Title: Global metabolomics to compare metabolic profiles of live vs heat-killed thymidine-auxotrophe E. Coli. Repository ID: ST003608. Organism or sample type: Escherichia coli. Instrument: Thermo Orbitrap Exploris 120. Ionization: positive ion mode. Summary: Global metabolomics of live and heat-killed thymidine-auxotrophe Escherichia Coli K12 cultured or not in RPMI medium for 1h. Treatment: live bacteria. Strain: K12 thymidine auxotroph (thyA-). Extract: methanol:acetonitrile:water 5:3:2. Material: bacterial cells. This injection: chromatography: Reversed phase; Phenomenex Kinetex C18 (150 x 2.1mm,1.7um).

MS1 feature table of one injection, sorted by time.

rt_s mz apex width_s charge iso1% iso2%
37 448.668 7.9e4 1 - - -
37 328.756 7.9e4 1 - - -
37 314.792 7.8e4 2 - - -
37 316.776 7.7e4 1 - - -
37 372.751 7.7e4 2 - - -
37 273.962 7.6e4 1 - - -
37 412.738 7.5e4 2 - - -
37 347.895 7.3e4 1 - - -
37 446.671 7.3e4 1 - - -
37 370.754 7.1e4 2 - - -
37 289.936 7.1e4 1 - - -
37 102.055 6.9e4 6 - - -
37 398.762 6.9e4 1 - - -
37 303.913 6.8e4 1 - - -
37 372.738 6.7e4 1 - - -
37 245.954 6.7e4 1 - - -
37 430.709 6.6e4 1 - - -
37 290.766 6.3e4 1 - - -
37 237.956 6.2e4 1 - - -
37 474.691 6.2e4 1 - - -
37 214.836 6.0e4 1 - - -
37 330.038 5.8e4 1 - - -
37 488.668 5.7e4 2 - - -
37 456.721 5.6e4 1 - - -
37 331.921 5.6e4 1 - - -
37 470.697 5.6e4 1 - - -
37 403.856 5.1e4 1 - - -
37 416.733 5.0e4 1 - - -
37 405.853 5.0e4 1 - - -
37 350.088 4.8e4 1 - - -
37 396.764 4.8e4 2 - - -
37 462.645 4.5e4 1 - - -
37 428.712 4.3e4 2 - - -
37 256.834 4.3e4 2 - - -
37 389.879 4.3e4 1 - - -
37 200.859 4.2e4 1 - - -
37 170.854 4.0e4 2 - - -
37 432.707 4.0e4 1 - - -
37 358.774 4.0e4 2 - - -
37 490.665 3.9e4 1 - - -
37 198.876 3.8e4 2 - - -
37 449.883 3.7e4 1 - - -
37 374.748 3.6e4 1 - - -
37 300.816 3.3e4 2 - - -
37 142.948 9.9e5 3 - - -
37 192.024 9.5e5 2 1 6 -
37 158.922 4.2e5 3 - - -
37 207.998 3.8e5 2 - - -
37 238.863 3.4e5 2 - - -
37 311.983 2.9e5 1 - - -
37 229.980 2.9e5 2 - - -
37 170.042 2.6e5 2 - - -
37 196.878 2.2e5 3 - - -
37 327.957 2.1e5 1 - - -
37 333.965 2.0e5 1 - - -
37 298.818 1.7e5 2 - - -
37 349.939 1.5e5 1 - - -
37 290.001 1.4e5 1 - - -
37 174.896 1.2e5 3 - - -
37 342.847 1.1e5 2 - - -
37 254.836 1.0e5 2 - - -
37 274.839 9.6e4 2 - - -
37 329.923 9.2e4 1 - - -
37 258.865 9.0e4 2 - - -
37 162.112 8.4e4 1 - - -
37 431.942 7.3e4 1 - - -
37 407.898 7.2e4 1 - - -
37 265.957 7.0e4 1 - - -
37 182.902 6.8e4 4 - - -
37 276.836 6.6e4 2 - - -
37 469.898 6.2e4 1 - - -
37 453.924 6.2e4 1 - - -
37 416.780 5.9e4 2 - - -
37 391.924 5.9e4 1 - - -
37 409.960 5.9e4 1 - - -
37 365.913 5.5e4 1 - - -
37 260.862 5.2e4 2 - - -
37 447.916 5.2e4 1 - - -
37 418.777 4.4e4 1 - - -
37 361.871 4.2e4 1 - - -
37 316.837 3.9e4 2 - - -
37 152.032 3.9e4 2 - - -
37 360.819 3.8e4 3 - - -
37 332.798 3.7e4 2 - - -
37 160.920 3.4e4 3 - - -
37 368.023 1.5e5 2 - - -
37 300.863 1.2e5 3 - - -
37 358.821 1.1e5 2 - - -
37 336.840 9.2e4 2 - - -
37 305.975 5.3e4 1 - - -
37 157.061 5.1e4 4 - - -
37 420.822 5.0e4 2 - - -
37 374.795 4.6e4 2 - - -
37 292.114 4.6e4 1 - - -
37 466.000 4.4e4 2 - - -
37 344.845 4.1e4 3 - - -
37 292.810 3.4e4 2 - - -
37 324.059 1.0e6 2 1 9 -
37 346.041 3.9e5 2 1 10 -
37 156.042 3.6e5 2 - - -
